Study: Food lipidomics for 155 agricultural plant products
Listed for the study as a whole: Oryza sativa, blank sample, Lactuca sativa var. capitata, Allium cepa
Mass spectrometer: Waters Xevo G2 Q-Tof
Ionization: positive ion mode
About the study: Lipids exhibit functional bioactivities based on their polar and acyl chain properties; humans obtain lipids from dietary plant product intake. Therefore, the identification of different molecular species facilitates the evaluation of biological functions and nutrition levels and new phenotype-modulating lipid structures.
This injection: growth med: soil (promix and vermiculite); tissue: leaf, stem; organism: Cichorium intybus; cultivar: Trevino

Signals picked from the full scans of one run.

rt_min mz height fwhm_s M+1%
11.05 1248.079 6.5e2 2 49
11.05 714.514 1.2e3 3 -
11.05 871.575 1.1e3 6 -
11.06 894.541 4.6e2 4 -
11.06 149.017 4.8e2 2 -
11.06 128.107 4.5e2 4 -
11.07 691.511 6.1e2 3 -
11.07 717.455 5.3e2 2 -
11.07 715.514 5.2e2 6 -
11.07 111.093 5.0e2 2 -
11.07 717.519 3.9e2 2 -
11.08 167.035 4.8e2 5 -
11.08 693.457 3.4e2 4 -
11.08 392.287 3.2e2 3 -
11.08 695.467 6.7e2 10 29
11.08 688.473 4.8e2 2 -
11.09 190.958 8.8e2 14 -
11.09 717.440 5.0e2 2 -
11.09 575.505 4.4e2 8 -
11.09 183.145 3.2e2 3 -
11.09 149.929 1.1e3 7 -
11.09 713.509 5.1e2 2 -
11.09 691.496 3.9e2 4 -
11.09 907.533 3.6e2 2 -
11.09 125.108 3.5e2 5 -
11.10 782.570 6.0e2 2 -
11.10 536.437 5.3e2 4 -
11.10 871.552 4.9e2 2 -
11.10 147.929 8.1e2 2 -
11.11 279.155 4.2e2 3 -
11.12 125.110 3.5e2 2 -
11.12 872.596 3.4e2 3 -
11.12 692.523 3.8e2 3 -
11.12 147.933 7.0e2 5 -
11.12 279.165 3.1e2 3 -
11.13 871.573 8.6e2 7 -
11.13 673.490 4.1e2 4 -
11.13 392.287 3.7e2 4 -
11.13 712.492 1.2e3 6 -
11.13 872.562 6.1e2 3 41
11.13 894.558 3.5e2 2 -
11.14 169.137 1.3e3 2 -
11.14 697.467 5.2e2 1 -
11.14 714.523 4.1e2 2 -
11.15 338.339 3.5e2 2 -
11.15 118.085 3.2e2 1 -
11.16 716.519 6.0e2 3 -
11.17 714.505 8.7e2 2 -
11.17 149.026 6.2e2 3 -
11.17 118.088 3.8e2 3 -
11.17 575.514 4.4e2 3 -
11.18 219.176 4.1e2 2 -
11.18 169.129 5.0e2 2 -
11.19 691.503 5.8e2 10 -
11.19 871.604 3.6e2 3 -
11.19 697.474 3.3e2 3 -
11.19 170.129 1.2e3 25 -
11.19 715.513 6.4e2 7 -
11.19 392.282 3.8e2 3 -
11.20 893.548 6.3e2 2 -
11.21 188.957 7.7e2 6 -
11.21 536.446 4.2e2 5 -
11.21 129.101 3.7e2 4 -
11.21 872.564 6.9e2 5 -
11.21 188.961 6.9e2 3 -
11.21 114.092 3.2e2 2 -
11.22 872.582 7.5e2 2 -
11.22 169.133 6.9e2 5 -
11.22 712.506 5.7e2 3 -
11.22 241.199 5.7e2 2 -
11.22 207.157 5.3e2 2 -
11.23 149.932 9.1e2 3 -
11.23 575.499 7.9e2 3 -
11.24 871.565 9.1e2 3 -
11.24 692.515 3.5e2 2 -
11.24 139.117 3.5e2 2 -
11.24 717.431 3.3e2 2 -
11.25 338.340 6.9e2 2 -
11.25 893.541 6.2e2 3 79
11.25 712.489 9.6e2 2 -
11.25 111.094 3.9e2 3 -
11.26 198.160 3.2e2 2 -
11.27 147.931 1.1e3 8 -
11.27 688.504 4.5e2 4 -
11.27 167.033 4.0e2 1 -
11.27 190.964 6.1e2 3 -
11.27 1262.121 4.0e2 2 -
11.28 714.507 1.2e3 13 -
11.28 688.463 3.4e2 2 -
11.28 171.150 3.4e2 8 -
11.28 689.492 3.7e2 2 -
11.28 575.490 3.1e2 2 -
11.30 873.577 4.1e2 3 -
11.30 1262.083 3.7e2 2 -
11.30 169.135 4.9e2 3 -
11.31 627.562 3.3e2 2 -
11.31 871.587 6.1e2 4 -
11.31 1322.154 5.7e2 1 -
11.32 1245.073 1.6e3 5 54
11.32 712.486 7.8e2 5 -
11.32 536.435 3.2e2 3 -
11.33 715.499 7.9e2 4 -
11.33 716.517 4.2e2 5 56
11.33 718.541 3.4e2 3 -
11.33 894.563 4.3e2 2 -
11.34 688.499 8.2e2 2 -
11.34 409.380 5.0e2 5 33
11.34 183.148 4.6e2 5 -
11.35 872.576 6.2e2 7 -
11.35 575.502 4.2e2 2 -
11.35 118.085 4.0e2 3 -
11.35 241.207 3.7e2 3 -
11.35 691.496 5.3e2 3 -
11.35 171.151 3.2e2 2 -
11.35 279.160 3.2e2 2 -
11.36 392.289 6.7e2 3 -
11.36 713.498 3.5e2 2 -
11.36 673.470 3.4e2 11 -
11.36 719.465 5.3e2 2 -
11.36 871.577 7.9e2 2 -
11.36 894.532 3.6e2 2 -
11.37 155.116 3.2e2 2 -
11.37 149.932 7.2e2 4 -
11.37 125.110 6.6e2 1 -
11.39 688.485 6.0e2 6 -
11.39 872.585 5.6e2 3 -
11.39 715.518 4.8e2 3 -
11.39 129.104 3.4e2 2 -
11.39 695.436 3.8e2 4 -
11.39 720.452 3.8e2 2 -
11.40 114.088 4.1e2 2 -
11.40 712.478 5.4e2 2 -
11.40 712.503 7.7e2 3 -
11.40 241.200 5.3e2 2 -
11.41 167.033 5.0e2 4 -
11.42 1244.033 6.6e2 2 -
11.42 279.156 5.4e2 3 -
11.42 872.567 3.5e2 2 -
11.42 893.532 5.6e2 3 -
11.42 125.111 3.5e2 1 -
11.43 1244.077 4.5e2 2 -
11.43 920.882 4.4e2 5 -
11.43 111.095 4.2e2 3 -
11.43 758.563 3.2e2 2 55
11.43 695.464 6.0e2 2 -
11.43 715.506 5.6e2 2 68
11.43 450.355 4.0e2 2 -
11.43 1262.103 3.4e2 5 -
11.44 170.130 1.1e3 8 -
11.44 710.482 4.8e2 1 -
11.44 693.446 4.6e2 2 -
11.44 716.531 4.0e2 2 47
11.44 713.501 3.6e2 1 -
11.44 688.512 3.1e2 2 -
11.44 409.377 4.0e2 1 -
11.45 893.522 3.7e2 2 -
11.46 871.575 1.1e3 5 -
11.46 392.286 5.8e2 8 -
11.46 188.958 8.3e2 6 -
11.47 719.457 3.7e2 3 -
11.47 691.493 5.7e2 5 59
11.47 1262.039 3.2e2 2 -
11.48 149.024 8.2e2 3 -
11.49 712.492 9.0e2 7 56
11.49 695.457 8.5e2 5 -
11.50 871.562 9.0e2 2 -
11.50 688.488 4.8e2 7 -
11.50 758.570 3.6e2 4 -
11.50 111.093 5.4e2 2 -
11.50 1276.104 5.2e2 4 -
11.51 151.123 3.9e2 2 -
11.51 714.507 1.4e3 13 -
11.51 241.204 5.0e2 3 -
11.51 695.475 3.9e2 2 -
11.51 1245.056 3.6e2 1 -
11.52 691.511 4.4e2 3 -
11.52 573.490 3.6e2 3 -
11.52 169.134 9.4e2 8 -
11.52 1275.119 8.0e2 2 -
11.52 871.575 7.9e2 2 61
11.52 149.024 6.9e2 3 -
11.52 599.494 4.0e2 2 -
11.52 118.085 3.8e2 4 -
11.52 171.149 3.3e2 3 -
11.53 716.524 7.2e2 4 -
11.53 710.483 3.3e2 2 -
11.53 575.498 4.5e2 2 -
11.54 693.444 3.9e2 2 -
11.54 695.444 6.8e2 1 -
11.54 536.435 3.7e2 3 -
11.55 942.908 1.0e3 3 -
11.55 871.588 8.0e2 3 -
11.56 943.886 8.2e2 2 42
11.56 893.543 6.5e2 2 -
11.56 183.145 4.5e2 2 -
11.56 697.476 4.7e2 3 -
11.56 985.929 3.2e2 1 -
11.56 129.103 5.9e2 4 -
11.57 717.454 4.3e2 4 -
11.57 673.475 4.2e2 3 -
